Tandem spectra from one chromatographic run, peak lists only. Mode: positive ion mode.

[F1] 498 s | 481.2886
(80.9427 0.08);(99.1107 0.09);(102.0896 0.06);(137.0032 0.06);(181.1176 0.08);(235.1316 0.06);(241.0088 0.06);(344.2841 0.07);(350.7707 0.07);(351.0669 0.08);(433.3436 0.07);(443.9809 0.06);(463.4167 0.08);(481.2853 1.00)

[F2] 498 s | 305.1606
(80.9481 0.07);(92.8979 0.06);(109.0984 0.04);(141.1257 0.04);(196.8715 0.06);(236.8703 0.06);(303.1736 0.06);(305.1577 1.00)

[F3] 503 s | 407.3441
(125.0002 0.13);(134.0880 0.05);(184.0720 1.00);(185.0759 0.05);(188.0066 0.05);(188.0706 0.05);(224.1730 0.05);(262.2589 0.06);(264.2698 0.93);(265.2792 0.09);(308.7511 0.07);(356.3363 0.05);(398.3389 0.13);(405.3576 0.06)

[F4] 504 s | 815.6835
(124.9977 0.06);(184.0729 1.00);(185.0760 0.06);(813.6870 0.35)

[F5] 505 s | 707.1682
(223.0670 0.08);(224.0619 0.04);(282.0540 0.03);(283.0432 0.04);(286.0084 0.04);(287.9999 0.04);(299.0576 0.04);(301.0584 0.04);(356.0695 0.05);(371.1073 0.11);(372.0984 0.04);(373.1001 0.10);(431.0937 0.05);(707.1713 1.00)

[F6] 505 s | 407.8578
(86.0830 0.04);(95.0802 0.06);(123.9515 0.04);(125.0017 0.08);(126.0012 0.05);(142.9354 0.05);(175.1453 0.06);(184.0723 1.00);(185.0776 0.08);(264.2686 0.45);(347.1096 0.07);(349.2850 0.05);(398.8422 0.11);(400.3568 0.06)

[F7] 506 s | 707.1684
(223.0618 0.12);(225.0634 0.06);(283.0218 0.06);(299.0626 0.10);(343.0126 0.07);(356.0727 0.08);(357.0534 0.05);(371.1020 0.08);(373.1014 0.11);(374.0931 0.07);(375.1035 0.07);(703.6653 0.07);(704.6427 0.05);(707.1704 1.00)

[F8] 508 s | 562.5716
(97.0639 0.04);(183.1106 0.04);(223.1582 0.05);(261.1835 0.05);(281.2961 0.16);(282.2800 0.27);(433.8115 0.04);(447.4002 0.04);(457.4274 0.04);(466.3584 0.04);(503.4008 0.04);(504.3760 0.04);(560.6566 0.04);(562.5684 1.00)

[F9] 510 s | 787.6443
(86.0927 0.02);(124.9979 0.05);(184.0745 1.00);(185.0789 0.03);(262.1335 0.03);(281.1743 0.03);(300.8939 0.03);(364.3586 0.02);(496.8852 0.02);(726.2847 0.02);(784.5376 0.04);(784.6304 0.03);(785.5043 0.03);(785.6337 0.04)

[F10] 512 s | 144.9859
(121.9648 1.00);(123.9627 0.04);(131.9612 0.30);(144.9822 0.42)

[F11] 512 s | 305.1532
(93.0693 1.00);(123.0426 0.83);(186.9932 0.86);(210.8469 0.79);(258.8166 0.83);(262.0939 0.69);(265.3201 0.90);(303.2015 0.72)

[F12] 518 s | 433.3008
(98.9799 0.20);(164.9820 0.10);(178.9997 0.18);(184.0700 0.09);(194.9981 0.10);(210.9927 0.11);(213.0064 0.07);(214.9869 0.07);(229.0107 0.07);(281.1084 0.10);(281.1517 0.07);(351.1841 0.09);(431.2280 0.09);(433.2996 1.00)

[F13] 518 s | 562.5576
(155.0197 0.12);(237.1168 0.15);(279.2578 0.15);(281.2975 1.00);(282.2815 0.79);(283.2840 0.18);(296.1470 0.15);(309.2807 0.17);(337.1043 0.17);(338.0813 0.12);(357.0750 0.12);(421.1456 0.12);(554.9853 0.14);(559.3972 0.18)

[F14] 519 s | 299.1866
(83.0841 0.79);(160.0862 0.69);(203.1384 0.72);(211.1183 0.59);(215.1523 0.72);(251.1966 0.59);(259.9098 0.41);(269.0037 0.72);(283.1812 1.00);(297.1462 0.49)

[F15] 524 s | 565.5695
(231.0836 0.10);(281.2962 0.44);(282.2818 1.00);(283.2831 0.30);(307.3082 0.10);(310.3194 0.40);(311.3132 0.21);(312.3096 0.14);(327.3359 0.13);(562.5707 1.00);(563.2476 0.11);(563.3836 0.10);(563.5704 0.41);(565.5711 0.53)

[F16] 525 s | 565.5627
(173.0424 0.08);(173.0733 0.08);(281.2957 0.35);(282.2809 1.00);(283.2935 0.13);(309.2631 0.09);(310.3078 0.51);(311.3089 0.26);(327.3401 0.18);(419.0698 0.06);(521.5292 0.07);(562.5674 0.60);(563.5732 0.31);(565.5674 0.35)

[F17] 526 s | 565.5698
(281.2966 0.53);(282.2788 0.95);(283.2830 0.30);(299.3070 0.11);(309.3303 0.11);(310.3083 0.68);(311.3165 0.13);(327.3376 0.10);(547.5677 0.08);(561.4330 0.09);(562.5693 0.85);(563.3694 0.09);(563.5750 0.40);(565.5647 1.00)

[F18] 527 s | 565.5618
(144.0783 0.07);(267.1181 0.09);(281.2968 0.40);(282.2812 1.00);(283.2854 0.08);(299.3051 0.16);(300.3212 0.10);(309.3292 0.21);(310.3089 0.54);(311.3136 0.19);(327.3362 0.09);(562.5728 0.53);(563.5693 0.33);(565.5660 0.70)

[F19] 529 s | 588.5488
(206.8963 0.25);(217.1165 0.26);(243.9378 0.27);(264.2602 0.30);(281.2953 0.86);(282.2819 0.82);(309.3317 0.98);(321.0666 0.27);(336.9649 0.29);(423.1000 0.33);(558.0092 0.25);(559.0112 0.38);(573.5969 0.33);(586.0428 1.00)

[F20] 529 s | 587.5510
(147.0123 0.05);(189.1033 0.05);(214.1052 0.05);(263.1502 0.04);(267.1239 0.06);(273.0940 0.05);(281.2907 0.16);(310.3098 0.13);(475.9976 0.08);(527.3175 0.06);(558.0128 0.12);(584.5268 0.06);(585.4902 0.06);(587.5524 1.00)

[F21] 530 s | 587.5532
(209.0800 0.04);(231.0296 0.05);(271.1306 0.06);(281.2981 0.12);(282.2773 0.16);(288.9227 0.05);(310.3131 0.08);(371.2747 0.05);(417.1788 0.05);(501.5584 0.04);(558.0119 0.09);(585.9692 0.08);(586.0405 0.38);(587.5482 1.00)

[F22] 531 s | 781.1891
(184.0770 0.07);(223.0608 0.18);(282.0513 0.10);(299.0584 0.13);(300.0658 0.12);(343.0172 0.12);(355.0692 0.14);(371.1029 0.18);(372.1051 0.18);(373.0996 0.17);(430.0887 0.12);(445.1170 0.11);(779.5084 0.08);(781.1830 1.00)

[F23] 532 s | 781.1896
(184.0756 0.14);(223.0650 0.16);(281.0517 0.17);(356.0700 0.15);(357.0616 0.21);(371.1020 0.29);(372.1044 0.36);(373.0975 0.28);(374.0936 0.18);(430.0970 0.15);(446.1340 0.15);(447.1095 0.12);(504.1033 0.20);(781.1884 1.00)

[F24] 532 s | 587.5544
(246.9230 0.05);(281.2914 0.11);(282.2767 0.11);(310.3066 0.07);(314.2542 0.06);(341.1453 0.05);(515.4375 0.05);(531.2343 0.07);(558.0152 0.11);(559.0121 0.06);(585.2830 0.05);(585.4536 0.06);(586.0402 0.19);(587.5513 1.00)

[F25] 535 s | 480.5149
(98.9788 0.08);(121.1004 0.07);(138.0957 0.06);(142.9580 0.06);(159.0162 0.06);(171.1017 0.06);(191.0997 0.07);(209.0764 0.07);(256.2657 0.11);(257.2711 0.07);(267.7897 0.08);(342.7747 0.07);(449.8743 0.07);(480.5096 1.00)

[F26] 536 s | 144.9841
(121.9647 1.00);(122.9668 0.05);(123.9663 0.04);(131.9602 0.43);(132.9591 0.02);(144.9812 0.32)

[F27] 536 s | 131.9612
(103.9534 0.11);(113.9422 0.05);(121.9642 1.00);(124.9645 0.07)

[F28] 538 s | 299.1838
(95.0828 0.11);(101.0606 0.06);(122.0643 0.06);(129.9851 0.07);(162.9051 0.09);(183.0855 0.08);(297.2092 0.12);(299.1827 1.00)

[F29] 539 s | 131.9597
(86.0946 0.10);(109.0170 0.05);(113.9640 0.06);(117.9286 0.05);(121.9646 1.00);(123.9959 0.03);(131.9607 0.36)

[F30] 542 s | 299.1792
(80.9466 0.06);(95.0568 0.10);(189.0695 0.07);(211.2184 0.08);(214.9015 0.05);(252.9219 0.05);(253.8988 0.05);(256.0959 0.06);(297.1820 0.06);(297.2073 0.07);(299.1833 1.00)

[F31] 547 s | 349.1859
(98.9818 0.06);(102.0735 0.04);(143.0875 0.08);(154.1212 0.07);(181.9505 0.08);(264.0844 0.06);(271.0055 0.06);(283.8976 0.06);(291.1115 0.06);(322.1910 0.07);(349.1827 1.00)

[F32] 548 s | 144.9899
(121.9649 1.00);(123.9625 0.03);(131.9608 0.43);(133.9583 0.03)

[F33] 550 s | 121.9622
(121.9644 1.00);(122.0955 0.06)

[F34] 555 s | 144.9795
(121.9651 1.00);(123.9627 0.05);(131.9604 0.43);(144.9816 0.36)

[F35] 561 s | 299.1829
(80.9462 0.08);(99.0798 0.06);(117.9592 0.06);(132.9847 0.09);(142.1644 0.07);(168.1005 0.07);(177.1140 0.08);(188.1261 0.07);(209.1318 0.07);(223.0995 0.07);(262.2227 0.07);(283.1722 0.10);(284.1921 0.10);(299.1825 1.00)

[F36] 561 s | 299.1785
(83.0877 0.05);(109.0954 0.05);(141.9657 0.06);(154.9703 0.05);(175.1055 0.09);(187.1159 0.07);(191.0695 0.06);(199.0958 0.05);(227.0918 0.06);(253.1779 0.19);(282.2805 0.10);(299.1813 1.00)

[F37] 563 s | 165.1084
(82.0630 0.05);(83.0577 0.15);(107.0581 0.05);(107.0737 0.05);(116.9717 0.05);(120.0542 0.05);(121.0974 0.06);(123.0637 0.05);(124.0897 0.08);(147.0897 0.05);(148.0869 0.17);(149.0770 0.05);(149.1079 0.05);(165.1098 1.00)

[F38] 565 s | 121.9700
(80.9261 1.00)

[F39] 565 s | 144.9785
(121.9651 1.00);(123.9632 0.04);(131.9604 0.41);(144.9819 0.23)

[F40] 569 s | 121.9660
(98.9457 0.08);(121.9654 1.00)

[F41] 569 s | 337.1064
(80.9414 0.06);(83.0840 0.06);(107.9660 0.11);(121.0990 0.09);(148.9403 0.08);(153.1255 0.10);(170.9304 0.07);(191.0987 0.07);(198.1457 0.07);(231.1450 0.06);(263.0818 0.08);(282.2736 0.06);(321.3176 0.07);(337.1020 1.00)

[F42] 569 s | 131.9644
(86.0968 0.07);(90.9311 0.06);(121.9652 1.00);(122.9689 0.06);(123.9624 0.07);(126.9214 0.07)

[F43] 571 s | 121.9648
(120.9617 0.06);(121.9644 1.00);(122.0833 0.07)

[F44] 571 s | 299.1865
(141.0870 0.07);(143.0130 0.05);(175.0916 0.04);(195.1249 0.04);(242.1446 0.04);(253.1756 0.08);(283.1864 0.04);(285.0723 0.04);(299.1840 1.00)

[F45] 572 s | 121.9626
(120.9856 0.05);(121.1047 0.05);(121.9330 0.06);(121.9653 1.00);(122.0536 0.06);(122.0972 0.22)

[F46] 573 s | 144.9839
(121.9650 1.00);(123.9629 0.02);(131.9606 0.38);(144.9807 0.31)

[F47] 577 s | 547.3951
(84.0462 0.07);(113.1263 0.09);(133.0575 0.07);(165.0168 0.08);(176.0014 0.08);(193.0111 0.34);(209.0801 0.07);(215.0190 0.06);(283.2318 0.07);(305.1372 1.00);(306.1398 0.25);(323.1552 0.08);(545.2675 0.08);(545.3647 0.17)

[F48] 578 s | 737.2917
(255.2105 0.09);(370.1778 0.10);(422.2804 0.09);(457.2597 0.25);(458.2576 0.12);(536.6063 0.10);(569.3230 0.10);(569.3768 1.00);(570.3812 0.34);(596.9646 0.08);(663.3561 0.10);(723.9955 0.10);(724.2431 0.09);(734.6801 0.13)

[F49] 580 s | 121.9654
(103.9555 0.04);(113.9646 0.04);(119.0098 0.04);(121.9642 1.00)

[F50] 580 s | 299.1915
(89.0648 0.38);(135.1144 0.28);(148.0891 0.36);(155.0675 0.32);(167.0115 0.25);(171.1037 0.28);(209.1094 0.26);(223.1682 0.36);(229.0122 0.29);(241.1495 0.32);(253.1702 0.29);(283.1823 1.00)

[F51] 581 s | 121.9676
(93.0553 0.04);(98.9392 0.06);(100.9489 0.13);(107.0637 0.06);(121.9656 1.00)

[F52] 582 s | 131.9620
(80.9384 0.09);(121.9636 1.00);(126.9656 0.05);(131.9615 0.94)

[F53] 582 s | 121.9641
(95.0577 0.05);(103.9542 0.06);(121.9654 1.00)

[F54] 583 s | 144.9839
(121.9647 1.00);(122.9677 0.03);(123.9626 0.04);(131.9607 0.41);(144.9815 0.42)

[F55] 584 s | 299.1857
(80.9450 0.06);(95.0505 0.06);(100.0730 0.05);(137.0627 0.07);(139.0670 0.04);(165.0877 0.09);(173.0748 0.05);(216.0151 0.05);(230.8710 0.04);(253.1747 0.09);(262.1959 0.04);(297.1555 0.04);(297.2390 0.04);(299.1819 1.00)

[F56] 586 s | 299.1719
(86.0538 0.46);(89.0564 0.59);(125.0559 0.49);(135.0660 0.73);(173.0774 0.66);(180.0629 0.49);(239.1244 0.54);(243.0747 0.51);(253.1721 1.00);(257.1715 0.59);(275.1002 0.59);(283.1757 0.63);(297.1310 0.44);(297.2454 0.49)

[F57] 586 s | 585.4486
(94.0763 0.07);(124.0906 0.08);(140.0652 0.07);(205.2132 0.09);(222.9686 0.08);(248.8651 0.07);(258.8872 0.09);(271.1103 0.08);(287.9460 0.08);(399.2237 0.09);(493.9920 0.08);(558.0114 0.23);(583.2611 0.12);(585.4476 1.00)

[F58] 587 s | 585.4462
(80.9423 0.10);(154.0603 0.07);(173.0726 0.09);(190.8993 0.09);(209.0810 0.11);(243.0890 0.08);(361.2133 0.09);(363.9634 0.08);(417.2160 0.09);(558.0014 0.13);(558.0301 0.13);(583.2373 0.12);(583.3657 0.08);(585.4532 1.00)

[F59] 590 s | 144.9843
(121.9653 1.00);(123.9622 0.02);(131.9609 0.41);(144.9816 0.31)

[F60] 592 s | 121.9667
(121.9646 1.00);(122.0686 0.05);(122.1008 0.03)

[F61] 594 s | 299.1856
(85.9957 0.05);(95.0479 0.07);(95.0813 0.07);(111.0444 0.05);(120.9895 0.10);(138.9053 0.07);(162.1033 0.06);(190.9701 0.06);(192.9971 0.06);(223.1023 0.06);(242.7781 0.05);(251.2345 0.06);(253.1786 0.10);(299.1848 1.00)

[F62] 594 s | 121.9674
(119.9590 0.08);(121.9654 1.00)

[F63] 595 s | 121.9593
(99.9521 1.00)

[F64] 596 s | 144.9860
(121.9647 1.00);(122.9667 0.03);(123.9631 0.02);(131.9611 0.36)

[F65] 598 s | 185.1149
(114.9546 0.45);(114.9799 0.06);(116.9489 0.12);(116.9728 0.16);(117.9788 0.19);(126.9639 0.07);(127.9756 0.07);(132.9648 0.06);(143.9607 0.37);(148.9589 0.06);(161.9680 0.44);(163.9617 0.27);(173.9725 0.06);(185.1146 1.00)

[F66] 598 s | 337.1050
(82.9442 0.08);(125.1279 0.06);(149.1307 0.07);(212.0500 0.07);(213.0671 0.08);(223.0125 0.07);(223.0948 0.06);(261.1339 0.06);(279.1548 0.08);(303.3044 0.10);(322.1810 0.11);(335.1772 0.19);(335.2290 0.21);(337.1046 1.00)

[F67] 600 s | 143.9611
(121.9653 1.00);(131.9612 0.52)

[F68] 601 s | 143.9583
(121.9651 1.00);(131.9615 0.41)

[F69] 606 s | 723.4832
(418.3251 0.02);(439.2004 0.03);(495.2775 0.03);(552.3387 0.04);(607.3975 0.03);(607.4381 0.02);(608.3906 0.03);(663.4506 0.12);(664.4537 0.04);(665.4706 0.05);(685.4358 1.00);(686.4386 0.32);(687.4435 0.07);(703.4807 0.02)

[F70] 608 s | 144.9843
(121.9651 1.00);(122.9662 0.03);(123.9632 0.06);(131.9603 0.37);(144.9816 0.32)

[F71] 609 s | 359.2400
(109.0929 0.09);(129.9903 0.08);(132.9884 0.09);(163.0900 0.07);(190.9002 0.22);(213.0116 0.07);(236.8306 0.09);(242.9342 0.06);(290.1642 0.06);(359.2402 1.00)

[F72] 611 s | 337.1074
(80.9552 0.10);(93.0723 0.08);(148.0464 0.09);(171.0867 0.09);(235.0886 0.08);(257.8297 0.09);(263.1623 0.08);(270.9819 0.11);(291.1578 0.08);(320.2016 0.12);(321.3146 0.09);(335.1546 0.12);(335.1889 0.17);(337.1069 1.00)

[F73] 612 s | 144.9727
(121.9651 1.00);(123.9628 0.06);(131.9611 0.39)

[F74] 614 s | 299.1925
(162.0422 1.00);(241.1451 0.51);(253.1521 0.45);(283.1636 0.70)

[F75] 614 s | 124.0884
(83.0575 0.02);(84.0796 0.01);(124.0859 1.00)

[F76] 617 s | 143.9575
(121.9653 1.00);(131.9610 0.36)

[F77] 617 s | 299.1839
(129.9857 0.08);(144.0829 0.08);(150.0678 0.08);(159.0855 0.04);(173.0855 0.07);(182.9896 0.06);(202.8990 0.06);(204.9972 0.05);(223.0957 0.06);(234.9646 0.04);(245.0323 0.04);(283.1704 0.07);(297.2444 0.13);(299.1858 1.00)

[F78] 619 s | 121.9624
(121.0702 0.05);(121.9665 1.00);(122.1409 0.03)

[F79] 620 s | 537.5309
(80.9472 0.09);(83.0811 0.08);(109.0972 0.13);(123.0406 0.08);(217.1086 0.09);(271.1399 0.10);(282.2791 1.00);(283.0781 0.07);(283.2812 0.22);(299.3104 0.09);(350.2079 0.09);(489.8542 0.08);(535.2761 0.08);(537.5324 0.21)

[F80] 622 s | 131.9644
(86.0949 0.08);(88.0028 0.09);(118.9458 0.05);(121.9655 1.00);(127.9697 0.06)

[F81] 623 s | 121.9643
(83.0591 0.10);(121.9654 1.00)

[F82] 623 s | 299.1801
(107.9637 0.04);(169.0496 0.04);(184.8915 0.04);(188.9582 0.04);(213.0774 0.05);(233.0149 0.05);(252.8544 0.05);(253.1701 0.10);(279.2142 0.05);(281.1570 0.04);(282.2586 0.06);(284.1706 0.05);(297.1234 0.03);(299.1845 1.00)

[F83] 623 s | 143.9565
(121.9649 1.00);(131.9611 0.43)

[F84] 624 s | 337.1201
(121.1059 0.63);(135.0035 0.40);(151.1228 0.48);(171.9707 0.46);(181.0446 0.42);(198.9827 0.48);(210.0715 0.38);(214.8595 0.44);(223.9805 0.38);(306.2309 0.62);(307.7434 0.63);(324.2458 0.37);(335.1616 1.00);(335.2470 0.56)

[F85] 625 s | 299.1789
(196.9857 0.05);(211.1249 0.08);(225.1701 0.05);(228.1227 0.07);(238.0467 0.05);(239.1571 0.06);(252.1019 0.07);(253.1764 0.14);(254.8510 0.05);(265.1360 0.05);(270.0395 0.05);(281.1747 0.07);(296.7929 0.06);(299.1812 1.00)

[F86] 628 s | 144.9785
(121.9651 1.00);(123.9631 0.02);(131.9604 0.28);(133.9605 0.02);(144.9822 0.38)

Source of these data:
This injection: blank or medium control
